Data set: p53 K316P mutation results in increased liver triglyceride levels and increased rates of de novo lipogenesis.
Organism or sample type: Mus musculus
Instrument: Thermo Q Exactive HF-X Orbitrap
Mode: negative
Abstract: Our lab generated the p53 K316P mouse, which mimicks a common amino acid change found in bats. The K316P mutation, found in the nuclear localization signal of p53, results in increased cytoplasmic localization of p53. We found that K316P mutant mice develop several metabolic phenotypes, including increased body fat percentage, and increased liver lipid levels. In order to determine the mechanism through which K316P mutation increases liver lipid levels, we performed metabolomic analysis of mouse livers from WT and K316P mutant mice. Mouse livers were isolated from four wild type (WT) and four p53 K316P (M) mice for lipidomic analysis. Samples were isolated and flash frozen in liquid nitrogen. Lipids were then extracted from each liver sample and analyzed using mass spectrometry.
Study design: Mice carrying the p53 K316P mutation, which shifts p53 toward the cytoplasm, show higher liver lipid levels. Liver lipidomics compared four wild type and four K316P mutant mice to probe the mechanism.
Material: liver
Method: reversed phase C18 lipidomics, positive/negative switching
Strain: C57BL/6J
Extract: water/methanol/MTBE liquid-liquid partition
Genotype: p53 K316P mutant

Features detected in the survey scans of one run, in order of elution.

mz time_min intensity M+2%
454.036 7.34 1.6e5 -
389.005 7.34 1.1e5 -
669.461 7.34 1.1e5 -
283.265 7.36 2.2e5 -
242.986 7.36 1.7e5 -
473.004 7.36 1.7e5 -
473.283 7.36 1.3e5 -
461.004 7.36 9.8e4 -
367.001 7.36 9.2e4 -
405.017 7.36 8.0e4 -
338.988 7.36 7.8e4 -
793.644 7.38 1.5e5 -
350.126 7.38 1.0e5 -
767.488 7.41 9.0e5 -
624.426 7.41 2.7e5 -
564.404 7.41 2.3e5 -
588.432 7.41 1.4e5 -
373.011 7.41 1.4e5 -
329.003 7.41 1.2e5 -
282.981 7.41 1.2e5 -
413.004 7.41 1.1e5 -
845.074 7.41 1.1e5 -
437.005 7.41 9.9e4 -
204.989 7.41 9.8e4 -
356.998 7.43 1.2e5 -
411.007 7.43 1.0e5 -
355.000 7.45 1.2e5 -
343.000 7.47 1.7e5 -
1765.950 7.47 1.5e5 -
909.492 7.50 4.7e5 -
297.244 7.50 1.4e5 -
864.540 7.50 1.4e5 -
487.020 7.50 1.3e5 -
351.007 7.50 1.1e5 -
1800.119 7.52 2.1e5 -
218.733 7.52 2.1e5 -
629.040 7.52 1.8e5 -
216.989 7.52 1.3e5 -
391.001 7.55 1.4e5 -
302.031 7.55 1.2e5 -
591.450 7.55 1.1e5 -
428.997 7.55 1.1e5 -
471.008 7.55 9.5e4 -
412.986 7.55 7.6e4 -
866.557 7.57 2.6e5 -
368.998 7.57 1.4e5 -
432.992 7.57 1.4e5 -
435.024 7.57 1.3e5 -
451.001 7.57 1.1e5 -
348.991 7.57 1.1e5 -
862.590 7.59 2.8e5 -
842.554 7.59 1.8e5 -
307.000 7.59 1.4e5 -
875.463 7.62 4.2e5 52
832.540 7.62 3.1e5 -
906.393 7.62 1.8e5 -
1265.981 7.62 1.5e5 -
332.998 7.62 1.5e5 -
379.001 7.62 1.2e5 -
953.478 7.64 4.3e5 -
902.482 7.64 4.1e5 -
917.426 7.64 4.0e5 -
916.422 7.64 3.9e5 -
1021.466 7.64 2.9e5 -
907.398 7.64 2.6e5 -
871.425 7.64 2.3e5 -
536.388 7.64 2.0e5 -
302.222 7.64 1.7e5 -
331.022 7.64 1.7e5 -
235.926 7.64 1.4e5 -
442.020 7.64 1.4e5 -
1466.971 7.64 1.4e5 -
418.995 7.64 1.0e5 -
525.018 7.66 1.8e5 -
258.021 7.66 1.5e5 -
498.043 7.66 1.4e5 -
483.008 7.66 1.3e5 -
336.991 7.66 1.3e5 -
408.992 7.66 1.1e5 -
430.995 7.66 9.7e4 -
416.998 7.69 1.2e5 -
290.987 7.69 9.1e4 -
879.505 7.71 3.6e5 -
218.737 7.71 3.0e5 -
776.654 7.71 2.5e5 -
793.644 7.71 2.3e5 -
579.391 7.71 2.1e5 -
264.991 7.71 1.3e5 -
442.995 7.71 9.4e4 -
766.624 7.73 2.3e5 -
791.628 7.76 1.3e5 -
323.014 7.76 1.0e5 -
778.505 7.78 5.0e5 -
1202.843 7.78 1.9e5 -
542.292 7.78 1.9e5 -
365.004 7.78 9.7e4 -
423.007 7.78 9.1e4 -
782.477 7.81 3.7e5 -
300.991 7.81 1.2e5 -
363.006 7.81 1.1e5 -
517.011 7.81 9.6e4 -
291.008 7.81 9.0e4 -
602.447 7.83 1.1e6 -
843.559 7.83 1.8e5 -
280.985 7.83 9.7e4 -
318.982 7.83 9.1e4 -
743.488 7.85 8.1e5 -
560.436 7.85 5.5e5 -
935.508 7.85 3.2e5 -
842.557 7.85 2.4e5 -
911.508 7.85 1.8e5 -
868.568 7.85 1.4e5 -
479.014 7.85 1.3e5 -
455.014 7.85 1.2e5 -
320.997 7.85 1.2e5 -
463.002 7.85 1.1e5 -
352.985 7.85 1.0e5 -
459.007 7.85 1.0e5 -
861.491 7.88 3.4e5 -
247.000 7.88 1.4e5 -
819.559 7.88 1.1e5 -
452.998 7.88 1.1e5 -
218.734 7.90 2.8e5 -
681.037 7.90 1.9e5 -
350.989 7.90 1.7e5 -
851.465 7.90 1.3e5 -
272.996 7.90 1.0e5 -
896.547 7.93 5.9e5 -
862.632 7.93 2.4e5 -
836.526 7.93 1.5e5 -
374.988 7.93 1.1e5 -
451.002 7.93 1.1e5 -
331.001 7.93 1.0e5 -
818.555 7.95 1.8e5 -
555.008 7.95 1.2e5 -
428.998 7.95 1.1e5 -
469.029 7.97 1.4e5 -
848.540 7.97 1.0e5 -
236.996 7.97 9.2e4 -
645.511 8.00 6.0e5 -
862.623 8.02 2.3e5 -
804.520 8.02 1.9e5 -
322.993 8.02 1.4e5 -
391.001 8.02 1.3e5 -
845.075 8.02 1.2e5 -
473.004 8.02 1.2e5 -
837.490 8.04 5.4e5 -
542.089 8.04 2.4e5 -
827.464 8.04 2.1e5 -
483.008 8.04 1.3e5 -
380.997 8.04 1.2e5 -
415.020 8.04 1.1e5 -
776.500 8.07 2.6e5 -
881.518 8.07 2.2e5 -
944.469 8.07 1.5e5 -
515.014 8.07 1.3e5 -
379.001 8.07 1.3e5 -
405.017 8.07 1.2e5 -
454.037 8.09 1.4e5 -
455.014 8.09 1.2e5 -
434.989 8.09 1.0e5 -
368.998 8.09 8.4e4 -
487.020 8.12 1.2e5 -
403.001 8.12 1.0e5 -
394.995 8.12 8.1e4 -
812.526 8.14 9.6e5 20
616.463 8.14 8.4e5 -
808.493 8.14 5.7e5 -
863.532 8.14 4.2e5 -
876.481 8.14 3.4e5 -
940.534 8.14 3.1e5 -
844.568 8.14 2.1e5 -
862.526 8.14 1.7e5 -
326.188 8.14 1.5e5 -
423.008 8.14 1.2e5 -
413.004 8.14 1.2e5 -
278.987 8.14 1.2e5 -
343.000 8.14 1.1e5 -
339.007 8.14 9.1e4 -
446.377 8.17 7.2e5 -
905.521 8.17 3.7e5 -
901.546 8.17 2.5e5 -
242.176 8.17 1.9e5 -
735.481 8.17 1.8e5 -
467.015 8.17 1.4e5 -
283.001 8.17 1.4e5 -
276.991 8.17 9.8e4 -
279.164 8.17 8.7e4 -
1091.755 8.19 2.0e5 -
266.987 8.19 1.9e5 -
304.984 8.19 1.4e5 -
823.535 8.24 1.1e6 -
762.510 8.24 7.7e5 -
758.478 8.24 4.8e5 -
1800.119 8.24 3.1e5 -
862.586 8.24 2.3e5 -
1365.975 8.24 2.3e5 -
522.394 8.24 1.7e5 -
257.004 8.24 1.3e5 -
336.991 8.24 1.2e5 -
1765.948 8.27 1.5e5 -
452.998 8.27 1.4e5 -
401.004 8.27 1.2e5 -
793.505 8.29 5.2e5 -
862.541 8.29 5.0e5 -
842.557 8.29 3.8e5 -
373.011 8.29 1.2e5 -
218.732 8.31 2.7e5 -
988.455 8.31 2.1e5 -
258.021 8.31 1.7e5 -
852.482 8.34 1.2e6 -
955.494 8.34 3.9e5 -
877.479 8.34 3.3e5 -
1216.830 8.34 2.2e5 -
473.283 8.34 1.9e5 -
629.039 8.34 1.5e5 -
485.280 8.34 1.4e5 -
218.740 8.34 1.3e5 -
904.496 8.36 3.9e5 -
918.438 8.36 3.4e5 -
919.443 8.36 3.4e5 -
930.425 8.36 3.2e5 -
920.468 8.36 3.1e5 -
743.467 8.36 2.7e5 -
914.448 8.36 1.9e5 -
358.995 8.36 1.5e5 -
248.996 8.36 1.5e5 -
464.998 8.36 1.2e5 -
432.992 8.36 1.2e5 -
916.534 8.39 1.0e6 -
790.533 8.39 7.3e5 -
307.000 8.39 1.1e5 -
348.991 8.39 1.1e5 -
984.521 8.41 3.3e5 -
782.536 8.41 3.0e5 -
340.204 8.41 1.4e5 -
856.510 8.44 9.0e5 -
242.987 8.44 1.4e5 -
772.515 8.46 5.8e5 -
869.535 8.46 3.6e5 -
302.220 8.46 2.2e5 -
712.493 8.48 2.1e5 -
834.509 8.51 1.1e6 -
652.457 8.51 5.5e5 -
341.004 8.51 2.3e5 -
430.994 8.51 2.1e5 -
966.549 8.53 1.1e6 -
285.017 8.53 5.2e5 -
1673.083 8.53 4.5e5 -
592.436 8.53 4.2e5 -
888.533 8.53 4.0e5 -
890.522 8.53 3.9e5 -
1746.092 8.53 3.2e5 -
915.551 8.53 2.5e5 -
806.499 8.55 1.1e6 -
792.583 8.55 1.1e6 -
745.504 8.55 9.6e5 -
1678.110 8.55 8.9e5 -
218.731 8.55 7.8e5 -
841.539 8.55 7.1e5 -
907.536 8.55 5.6e5 -
780.520 8.55 3.2e5 -
814.519 8.58 9.3e5 -
743.489 8.58 8.2e5 -
1696.080 8.58 6.0e5 -
499.039 8.58 5.3e5 -
1702.111 8.58 4.8e5 -
960.520 8.58 4.5e5 -
580.050 8.58 2.6e5 -
682.043 8.60 3.3e5 -
557.458 8.60 2.3e5 -
1564.038 8.62 6.8e5 -
984.522 8.62 4.9e5 -
840.512 8.62 4.4e5 -
1721.082 8.62 4.2e5 -
836.546 8.64 4.5e5 -
780.483 8.67 4.9e5 -
869.522 8.67 4.6e5 -
679.983 8.67 3.0e5 -
769.504 8.69 7.8e5 -
778.504 8.69 3.1e5 -
1575.062 8.69 2.4e5 -
871.551 8.71 7.7e5 -
839.507 8.71 7.4e5 -
1678.111 8.74 6.8e5 85
1601.080 8.74 4.9e5 96
1641.079 8.76 8.7e5 -
1772.111 8.76 8.2e5 -
1465.969 8.76 3.4e5 -
891.552 8.78 8.3e5 -
901.545 8.78 8.2e5 -
659.515 8.78 7.0e5 -
878.496 8.78 5.9e5 -
719.536 8.78 5.7e5 -
218.734 8.78 5.0e5 -
540.089 8.78 3.7e5 -
958.523 8.78 3.2e5 -
1514.023 8.80 6.4e5 -
804.481 8.80 6.3e5 -
1711.079 8.80 6.3e5 -
649.045 8.80 4.0e5 -
497.096 8.80 3.2e5 -
906.424 8.83 8.8e5 -
1659.042 8.83 8.8e5 -
812.548 8.83 8.5e5 -
1579.075 8.83 5.1e5 -
1609.029 8.85 7.6e5 -
1722.092 8.85 4.5e5 -
1800.125 8.85 3.4e5 -
473.283 8.85 3.1e5 -
299.068 8.85 3.0e5 -
218.727 8.87 7.3e5 -
841.535 8.87 5.2e5 -
1457.060 8.87 4.7e5 -
1564.040 8.87 4.6e5 -
327.233 8.87 4.3e5 -
1490.023 8.87 3.1e5 -
1628.090 8.89 8.2e5 -
818.555 8.89 6.4e5 -
1672.083 8.89 6.2e5 -
1433.059 8.89 5.8e5 55
960.521 8.89 5.1e5 -
632.494 8.92 1.2e6 -
916.534 8.92 5.9e5 -
1201.838 8.92 3.9e5 -
1135.756 8.92 2.2e5 -
793.504 8.94 1.0e6 -
809.508 8.96 9.3e5 -
782.536 8.98 8.2e5 -
1587.049 8.98 6.3e5 -
1675.101 9.03 1.1e6 -
1562.039 9.05 8.7e5 -
1638.067 9.07 1.2e6 -
1200.833 9.07 7.0e5 -
868.534 9.09 1.0e6 -
602.483 9.09 8.7e5 -
303.233 9.09 6.0e5 -
541.086 9.12 1.1e6 -
821.536 9.12 9.8e5 -
1567.062 9.12 7.3e5 -
309.174 9.14 5.6e5 -
1589.062 9.16 9.7e5 -
795.520 9.18 1.1e6 -
279.233 9.21 1.2e6 -
843.553 9.21 8.2e5 -
686.477 9.23 7.3e5 -
1594.092 9.25 1.1e6 -
1612.054 9.25 5.8e5 -
1476.007 9.27 8.4e5 -
780.481 9.29 9.7e5 -
669.452 9.29 5.7e5 -
441.016 9.29 5.2e5 -
291.988 9.29 4.8e5 -
678.979 9.32 1.1e6 -
1528.066 9.32 1.0e6 -
721.482 9.32 7.9e5 -
561.454 9.32 6.2e5 -
1493.036 9.34 9.3e5 -
1556.088 9.36 1.1e6 -
868.535 9.36 9.5e5 -
719.467 9.42 1.1e6 -
944.565 9.49 1.1e6 -
842.535 9.51 1.2e6 -
485.280 9.53 1.1e6 -
1567.079 10.04 1.2e6 -
325.185 10.06 9.3e5 -
1603.078 10.13 1.0e6 -
848.546 10.17 1.0e6 -
1670.132 10.19 7.5e5 -
1668.119 10.21 1.1e6 -
1090.753 10.21 8.3e5 -
1660.149 10.21 8.3e5 -
508.341 10.21 8.3e5 -
672.470 10.23 6.1e5 -
1642.101 10.23 5.8e5 -
895.583 10.25 9.6e5 -
783.574 10.25 8.4e5 -
800.554 10.27 1.0e6 -
257.021 10.27 1.0e6 -
1464.044 10.27 9.6e5 -
1508.085 10.27 7.7e5 -
708.546 10.27 6.9e5 -
806.498 10.27 5.1e5 -
436.284 10.30 9.7e5 -
702.510 10.32 9.8e5 -
293.179 10.34 5.9e5 -
1482.088 10.36 6.7e5 -
1514.061 10.36 6.2e5 -
291.988 10.36 4.2e5 -
1622.140 10.45 9.0e5 -
1183.829 10.47 1.1e6 -
846.560 10.49 1.2e6 -
541.085 10.58 1.0e6 -
878.594 10.72 1.2e6 -
1647.140 10.75 1.1e6 -
779.567 10.75 8.1e5 -
838.599 10.77 8.9e5 -
826.501 10.79 7.7e5 -
864.575 10.81 6.1e5 -
815.630 10.83 1.2e6 -
